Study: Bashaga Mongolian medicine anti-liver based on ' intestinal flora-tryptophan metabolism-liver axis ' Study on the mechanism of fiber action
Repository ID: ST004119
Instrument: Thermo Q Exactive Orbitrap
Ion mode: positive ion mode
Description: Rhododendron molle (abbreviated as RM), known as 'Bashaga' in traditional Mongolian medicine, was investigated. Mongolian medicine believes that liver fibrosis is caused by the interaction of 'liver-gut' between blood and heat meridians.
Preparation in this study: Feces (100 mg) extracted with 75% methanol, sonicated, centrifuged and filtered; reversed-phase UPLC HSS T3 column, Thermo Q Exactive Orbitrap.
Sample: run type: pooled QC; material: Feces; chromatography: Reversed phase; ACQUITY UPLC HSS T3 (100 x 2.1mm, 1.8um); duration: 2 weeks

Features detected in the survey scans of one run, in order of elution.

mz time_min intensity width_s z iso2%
325.2000 4.19 6.8e5 13 - -
301.0707 4.19 6.3e5 9 - -
123.0443 4.19 5.8e5 11 - -
331.2268 4.19 5.0e5 15 - -
285.2061 4.19 4.4e5 9 - -
295.1526 4.19 3.0e5 11 - -
128.1436 4.19 2.9e5 17 - -
136.0758 4.19 2.3e5 19 - -
220.1545 4.19 2.3e5 23 - -
151.0355 4.19 2.2e5 17 - -
155.1068 4.19 2.0e5 34 - -
229.0398 4.19 1.9e5 8 - -
391.2845 4.23 2.2e6 8 1 -
359.1854 4.23 1.6e6 8 - -
285.6645 4.23 1.5e6 6 - -
443.3158 4.23 1.5e6 10 1 -
260.2586 4.23 1.4e6 8 - -
489.3210 4.23 1.3e6 21 1 -
429.1181 4.23 1.3e6 6 - -
337.2374 4.23 1.3e6 10 1 -
471.3109 4.23 1.2e6 19 1 -
277.1436 4.23 1.1e6 8 - -
337.2525 4.23 1.1e6 8 - -
651.2410 4.23 1.0e6 6 - -
416.2467 4.23 9.1e5 26 1 -
425.3051 4.23 8.7e5 15 1 -
267.1592 4.23 8.6e5 10 - -
415.3209 4.23 8.5e5 13 1 -
442.2803 4.23 6.4e5 17 - -
307.1905 4.23 6.0e5 10 - -
315.2319 4.23 5.8e5 15 - -
257.2265 4.23 5.8e5 8 - -
249.1486 4.23 5.7e5 10 - -
547.3606 4.23 5.6e5 28 - -
491.3361 4.23 5.5e5 8 - -
470.2757 4.23 5.4e5 10 1 -
453.3000 4.23 5.1e5 13 - -
486.3282 4.23 5.0e5 10 - -
133.0650 4.23 5.0e5 13 - -
349.2374 4.23 4.9e5 13 - -
487.3050 4.23 4.6e5 21 1 -
193.0862 4.23 4.1e5 10 - -
545.3452 4.23 4.1e5 15 - -
665.3353 4.23 4.0e5 10 - -
501.3202 4.23 4.0e5 23 - -
359.1491 4.23 3.9e5 8 - -
289.2162 4.23 3.9e5 10 - -
503.3367 4.23 3.8e5 17 - -
445.3317 4.23 3.7e5 30 - -
311.2369 4.23 3.5e5 19 - -
305.2475 4.23 3.5e5 19 - -
244.2271 4.23 3.0e5 19 - -
531.3662 4.23 3.0e5 15 - -
231.1381 4.23 2.6e5 21 - -
503.2992 4.23 2.6e5 21 - -
593.3329 4.23 2.6e5 19 - -
549.3417 4.23 2.4e5 13 - -
122.0604 4.23 2.1e5 143 - -
354.2635 4.23 2.1e5 17 - -
107.0496 4.23 2.1e5 15 - -
343.2269 4.23 2.0e5 17 - -
499.3037 4.23 1.9e5 15 - -
543.3302 4.23 1.8e5 23 - -
431.2790 4.23 1.7e5 54 - -
519.3316 4.23 1.7e5 13 - -
141.0911 4.23 1.5e5 61 - -
179.1432 4.23 1.5e5 21 - -
203.1797 4.23 1.5e5 13 - -
250.1122 4.26 1.8e6 8 - -
209.0809 4.26 6.2e5 10 - -
127.0505 4.26 1.5e5 69 - -
177.0548 4.29 2.0e6 10 - -
167.9987 4.29 1.7e5 67 - -
362.3266 4.33 1.6e6 6 - -
275.1279 4.33 1.0e6 6 - -
230.2480 4.33 9.8e5 8 - -
439.3199 4.33 9.0e5 10 1 -
403.3530 4.33 7.2e5 6 - -
151.0756 4.33 7.1e5 8 - -
411.3258 4.33 7.0e5 10 - -
136.0217 4.33 6.4e5 13 - -
943.5260 4.33 6.1e5 8 1 -
247.1330 4.33 4.3e5 8 - -
458.3348 4.33 3.0e5 19 - -
403.2843 4.33 2.1e5 12 - -
265.1438 4.33 2.1e5 6 - -
140.9514 4.33 1.6e5 119 - -
483.3101 4.33 1.5e5 19 - -
326.1051 4.36 2.1e6 7 - -
442.3014 4.36 1.8e6 9 - -
149.1327 4.36 1.8e6 9 - -
595.3490 4.36 1.6e6 9 1 -
315.2531 4.36 1.5e6 9 1 -
316.2848 4.36 1.3e6 7 - -
333.2635 4.36 9.7e5 11 - -
441.3368 4.36 7.3e5 13 1 -
411.3584 4.36 7.3e5 9 - -
371.1060 4.36 6.3e5 7 - -
303.1705 4.36 5.6e5 9 - -
459.3475 4.36 4.5e5 19 - -
